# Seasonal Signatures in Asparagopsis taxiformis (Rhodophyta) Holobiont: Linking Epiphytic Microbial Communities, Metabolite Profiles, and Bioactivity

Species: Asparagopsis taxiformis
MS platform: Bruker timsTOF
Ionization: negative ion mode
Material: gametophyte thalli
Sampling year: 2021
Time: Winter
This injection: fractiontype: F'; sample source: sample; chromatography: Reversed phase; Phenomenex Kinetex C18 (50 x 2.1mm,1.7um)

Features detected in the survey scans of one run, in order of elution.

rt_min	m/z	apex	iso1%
5.75	327.136	2.3e3	-
5.77	460.654	2.3e3	-
5.77	524.633	2.3e3	-
5.77	208.909	1.1e3	-
5.79	522.635	1.9e3	-
5.79	526.631	1.9e3	-
5.81	470.656	2.5e3	-
5.81	466.660	2.3e3	-
5.83	626.647	3.2e3	-
5.83	228.813	2.8e3	-
5.84	624.648	3.1e3	-
5.84	446.656	3.0e3	-
5.84	448.654	2.8e3	-
5.84	638.722	1.9e3	-
5.86	194.906	2.1e3	-
5.88	471.651	2.6e3	-
5.90	469.653	1.7e3	-
5.90	622.651	1.5e3	-
5.95	456.835	1.6e3	-
5.99	375.156	2.4e3	-
5.99	288.887	1.5e3	-
6.01	144.975	1.6e3	-
6.02	446.844	1.7e3	-
6.04	569.689	2.8e3	-
6.04	561.697	2.5e3	-
6.04	346.914	2.3e3	-
6.04	452.840	1.9e3	-
6.04	500.816	1.4e3	-
6.04	246.943	1.3e3	-
6.06	350.871	3.2e3	-
6.06	342.919	2.7e3	-
6.08	337.238	1.7e3	-
6.12	416.842	2.5e3	-
6.12	310.935	1.8e3	-
6.14	568.507	1.6e3	-
6.14	522.807	1.1e3	-
6.15	576.500	1.5e3	-
6.17	700.497	1.8e3	-
6.19	698.499	2.6e3	-
6.19	144.965	1.4e3	-
6.21	461.219	3.1e3	-
6.23	310.878	2.9e3	-
6.23	458.673	2.5e3	-
6.26	456.835	1.8e3	-
6.29	376.907	1.6e3	-
6.31	462.669	2.8e3	-
6.35	523.940	2.5e3	-
6.35	184.968	1.2e3	-
6.36	612.797	1.6e3	-
6.36	546.826	1.5e3	-
6.38	244.906	2.7e3	-
6.38	144.976	1.8e3	-
6.38	352.863	1.5e3	-
6.40	315.255	3.0e3	-
6.40	241.218	1.8e3	-
6.42	166.957	2.0e3	-
6.42	246.943	1.4e3	-
6.43	506.833	3.1e3	-
6.45	356.899	2.0e3	-
6.45	352.903	1.7e3	-
6.49	575.659	2.8e3	-
6.49	499.729	2.2e3	-
6.49	670.521	2.0e3	-
6.49	678.514	1.9e3	-
6.53	378.021	2.1e3	-
6.53	376.023	1.9e3	-
6.55	473.959	3.1e3	-
6.55	531.890	2.8e3	-
6.55	479.929	2.0e3	-
6.57	476.960	1.3e3	-
6.59	271.228	2.0e3	-
6.61	467.090	2.4e3	-
6.61	465.092	2.4e3	-
6.64	473.073	2.8e3	-
6.64	463.234	2.1e3	-
6.64	429.156	1.2e3	-
6.66	421.142	2.3e3	-
6.66	160.843	1.8e3	-
6.68	144.965	1.4e3	-
6.70	537.901	1.9e3	-
6.72	356.917	1.9e3	-
6.72	204.971	1.7e3	-
6.74	541.705	3.0e3	-
6.74	539.707	2.3e3	-
6.74	460.671	1.8e3	-
6.74	380.863	1.8e3	-
6.75	357.207	1.4e3	-
6.75	612.797	1.2e3	-
6.75	246.943	1.2e3	-
6.77	376.907	1.6e3	-
6.79	546.825	1.5e3	-
6.79	456.835	1.3e3	-
6.81	274.821	1.5e3	-
6.81	276.820	1.5e3	-
6.81	144.975	1.5e3	-
6.81	114.934	1.2e3	-
6.83	269.212	2.4e3	-
6.85	271.229	2.9e3	-
6.87	524.738	3.0e3	-
6.87	270.943	1.8e3	-
6.87	310.935	1.6e3	-
6.89	359.187	3.1e3	-
6.89	351.161	1.9e3	-
6.89	328.881	1.7e3	-
6.92	325.145	3.0e3	-
6.92	457.125	1.8e3	-
6.96	307.111	2.9e3	-
6.96	601.787	2.6e3	-
6.96	345.228	2.5e3	-
6.96	185.191	2.4e3	-
6.96	293.213	1.9e3	-
6.96	599.789	1.8e3	-
6.96	491.185	1.5e3	-
7.03	317.213	1.4e3	-
7.07	297.244	2.3e3	-
7.11	230.811	1.6e3	-
7.15	560.034	2.9e3	-
7.17	471.141	2.0e3	-
7.21	571.178	1.6e3	-
7.21	443.142	1.1e3	-
7.23	509.216	2.4e3	-
7.23	310.936	1.4e3	-
7.23	221.155	1.3e3	-
7.25	162.960	3.2e3	-
7.25	427.212	2.2e3	-
7.27	409.262	1.5e3	-
7.29	295.228	2.8e3	-
7.29	290.817	1.4e3	-
7.29	144.965	1.3e3	-
7.35	257.249	2.9e3	-
7.37	286.891	1.8e3	-
7.41	379.192	1.7e3	-
7.43	337.031	3.0e3	-
7.45	363.218	1.5e3	-
7.46	542.731	2.6e3	-
7.46	204.971	1.3e3	-
7.46	441.302	1.3e3	-
7.48	357.207	2.6e3	-
7.48	641.085	1.8e3	-
7.50	677.061	1.5e3	-
7.51	144.965	1.5e3	-
7.53	385.261	1.8e3	-
7.53	269.212	1.5e3	-
7.55	293.213	3.2e3	-
7.55	376.908	1.3e3	-
7.59	184.823	1.3e3	-
7.63	381.232	2.9e3	-
7.63	337.239	2.3e3	-
7.63	194.906	1.8e3	-
7.65	573.136	3.1e3	-
7.65	483.198	2.9e3	-
7.70	180.926	1.2e3	-
7.72	509.136	1.6e3	-
7.74	427.270	2.8e3	-
7.74	471.161	2.8e3	-
7.74	551.087	2.3e3	-
7.74	172.911	2.0e3	-
7.74	251.202	1.7e3	-
7.78	511.251	1.8e3	-
7.83	263.166	2.8e3	-
7.85	184.864	1.5e3	-
7.85	387.275	1.5e3	-
7.87	352.863	1.8e3	-
7.87	460.992	1.7e3	-
7.87	323.203	1.7e3	-
7.89	419.244	2.3e3	-
7.89	246.899	2.2e3	-
7.91	372.912	3.2e3	-
7.95	370.333	3.2e3	-
7.95	590.667	1.7e3	-
7.95	166.957	1.2e3	-
7.97	172.911	2.4e3	-
7.97	460.671	2.1e3	-
8.01	166.898	1.2e3	-
8.03	557.198	2.3e3	-
8.03	577.104	2.3e3	-
8.03	543.183	1.3e3	-
8.07	144.965	1.6e3	-
8.09	277.218	3.1e3	-
8.09	199.171	2.7e3	-
8.09	419.151	1.3e3	-
8.11	550.966	3.2e3	-
8.11	247.171	2.1e3	-
8.11	367.164	1.4e3	-
8.14	502.945	3.2e3	-
8.14	508.938	3.0e3	-
8.20	513.228	2.5e3	-
8.20	443.142	2.1e3	-
8.22	511.229	2.4e3	-
8.23	393.265	2.9e3	-
8.23	460.672	2.3e3	-
8.23	371.281	1.6e3	-
8.23	180.926	1.4e3	-
8.26	469.239	2.3e3	-
8.30	144.965	1.4e3	-
8.30	345.284	1.1e3	-
8.35	421.259	2.4e3	-
8.35	121.030	1.8e3	-
8.38	118.927	1.2e3	-
8.44	495.349	1.2e3	-
8.46	303.233	2.8e3	-
8.46	341.271	1.5e3	-
8.48	535.212	1.4e3	-
8.53	383.259	3.0e3	-
8.55	343.268	2.4e3	-
8.58	341.210	2.1e3	-
8.58	327.179	1.7e3	-
8.60	813.573	2.1e3	-
8.60	231.176	1.6e3	-
8.65	199.171	2.2e3	-
8.65	536.969	1.5e3	-
8.67	387.275	3.2e3	-
8.67	461.218	1.7e3	-
8.69	489.269	2.3e3	-
8.69	425.188	1.6e3	-
8.69	156.955	1.5e3	-
8.69	170.845	1.3e3	-
8.71	134.973	2.6e3	-
8.75	365.219	1.8e3	-
8.78	174.841	1.1e3	-
8.80	669.080	2.8e3	-
8.80	661.047	2.5e3	-
8.80	430.249	1.7e3	-
8.83	341.270	2.8e3	-
8.83	437.291	2.8e3	-
8.83	427.212	2.4e3	-
8.83	369.281	1.9e3	-
8.85	414.323	3.0e3	-
8.85	368.317	2.9e3	-
8.85	399.277	1.9e3	-
8.85	521.220	1.4e3	-
8.85	406.290	1.3e3	-
8.88	305.248	2.8e3	-
8.90	443.009	3.2e3	-
8.90	319.228	1.7e3	-
8.90	236.106	1.2e3	-
8.94	465.225	2.6e3	-
8.94	285.264	1.2e3	-
8.96	377.249	2.0e3	-
8.96	411.170	1.9e3	-
8.96	411.258	1.7e3	-
8.96	140.938	1.6e3	-
8.96	138.940	1.6e3	-
8.96	367.163	1.5e3	-
8.99	729.626	2.7e3	-
8.99	377.301	2.1e3	-
9.02	427.211	1.8e3	-
9.07	154.947	2.2e3	-
9.10	672.293	2.9e3	-
9.10	717.473	2.9e3	57
9.10	116.973	2.1e3	-
9.10	355.057	1.9e3	-
9.10	850.562	1.8e3	-
9.10	244.829	1.6e3	-
9.10	470.261	1.5e3	-
9.12	361.194	2.1e3	-
9.15	864.577	2.5e3	-
9.15	371.221	2.4e3	-
9.15	489.190	2.3e3	-
9.15	170.845	1.3e3	-
9.18	399.220	2.6e3	-
9.18	689.522	2.3e3	-
9.18	363.252	2.1e3	-
9.18	357.321	1.4e3	-
9.24	496.282	2.1e3	-
9.24	476.276	2.1e3	-
9.24	332.294	1.4e3	-
9.24	865.581	1.3e3	-
9.24	679.278	1.2e3	-
9.27	469.287	3.2e3	-
9.27	174.841	1.4e3	-
9.30	456.272	1.8e3	-
9.33	447.238	3.1e3	-
9.33	713.438	2.2e3	-
9.33	677.277	2.0e3	-
9.33	678.279	1.9e3	-
9.33	668.319	1.8e3	-
9.33	667.307	1.3e3	-
9.36	557.285	1.5e3	-
9.36	170.845	1.4e3	-
9.39	541.264	2.1e3	-
9.39	559.283	1.8e3	-
9.45	479.338	2.1e3	-
9.45	599.544	1.9e3	-
9.50	127.001	1.9e3	-
9.50	443.142	1.2e3	-
9.52	282.281	2.0e3	-
9.52	577.448	1.5e3	-
9.55	475.343	2.3e3	-
9.55	244.828	1.7e3	-
9.59	297.280	2.6e3	-
9.59	585.360	1.1e3	-
9.62	323.260	2.2e3	-
9.62	703.457	1.9e3	-
9.62	823.315	1.4e3	-
9.65	281.140	2.0e3	-
9.65	411.257	1.9e3	-
9.65	435.297	1.7e3	-
9.68	328.286	2.1e3	-
9.68	563.249	1.7e3	-
9.71	735.446	2.2e3	-
9.71	821.316	1.8e3	-
9.71	591.464	1.7e3	-
9.71	471.273	1.6e3	-
9.71	421.281	1.4e3	-
9.74	625.560	2.5e3	-
9.74	221.155	2.2e3	-
9.77	417.201	3.2e3	-
9.77	419.199	2.8e3	-
9.77	501.416	1.2e3	-
9.80	293.213	2.9e3	-
9.80	679.276	1.6e3	-
9.80	367.359	1.3e3	-
9.85	765.458	2.3e3	-
9.85	515.358	1.5e3	-
9.88	228.833	2.5e3	-
9.88	536.295	2.2e3	-
9.88	282.280	1.9e3	-
9.88	443.142	1.5e3	-
9.88	665.317	1.1e3	-
9.91	488.257	3.0e3	-
9.91	612.273	2.6e3	-
9.91	345.016	2.0e3	-
9.91	305.004	1.7e3	-
9.91	409.405	1.3e3	-
9.91	465.359	1.1e3	-
9.94	405.037	3.2e3	-
9.94	717.438	2.7e3	-
9.94	733.433	2.6e3	-
9.94	747.448	1.7e3	-
9.94	481.381	1.6e3	-
9.94	511.260	1.5e3	-
9.94	681.322	1.0e3	-
9.97	523.348	2.2e3	-
9.97	751.444	1.8e3	-
10.02	429.323	3.2e3	-
10.02	361.254	2.6e3	-
10.02	421.283	1.5e3	-
10.02	689.443	1.4e3	-
10.07	294.179	1.4e3	-
10.10	397.332	1.7e3	-
10.13	626.272	2.4e3	-
10.13	531.385	1.2e3	-
10.16	577.448	2.4e3	-
10.22	607.262	3.2e3	-
10.22	277.145	2.6e3	-
10.22	565.447	2.6e3	-
10.22	625.467	2.2e3	-
10.22	593.442	2.2e3	-
10.25	486.380	3.1e3	-
10.25	945.251	3.0e3	-
10.25	328.286	2.6e3	-
10.25	943.251	2.2e3	-
10.25	909.273	1.8e3	-
10.25	799.557	1.2e3	-
10.25	665.316	1.1e3	-
10.25	493.353	1.1e3	-
10.28	465.308	2.8e3	-
10.28	601.121	2.6e3	-
10.28	461.330	2.4e3	-
10.34	492.376	2.0e3	-
10.37	467.374	2.7e3	-
10.41	511.179	2.9e3	-
10.41	138.940	2.5e3	-
10.41	704.571	2.1e3	-
10.41	363.185	1.9e3	-
10.41	633.287	1.4e3	-
10.41	717.473	1.3e3	-
10.44	677.280	2.3e3	-
10.44	533.306	2.2e3	-
10.44	496.282	1.8e3	-
10.44	697.653	1.4e3	-
10.47	476.276	2.6e3	-
10.47	555.267	2.6e3	-
10.47	720.320	2.2e3	-
10.47	405.037	2.1e3	-
10.47	591.463	2.0e3	-
10.47	678.277	2.0e3	-
10.47	697.526	1.6e3	-
10.47	680.318	1.2e3	-
10.50	569.407	2.1e3	-
10.50	421.149	1.8e3	-
10.50	367.262	1.8e3	-
10.50	556.301	1.6e3	-
10.50	511.261	1.5e3	-
10.53	699.421	2.7e3	-
10.53	749.462	2.1e3	-
10.53	651.520	1.5e3	-
10.56	323.296	2.1e3	-
10.59	171.103	2.2e3	-
10.59	465.358	2.2e3	-
10.59	615.364	1.7e3	-
10.59	575.430	1.3e3	-
10.59	753.459	1.2e3	-
10.63	727.423	1.6e3	-
10.63	607.196	1.5e3	-
10.63	523.339	1.3e3	-
10.66	328.286	2.9e3	-
10.66	729.436	2.8e3	-
10.66	715.420	1.9e3	-
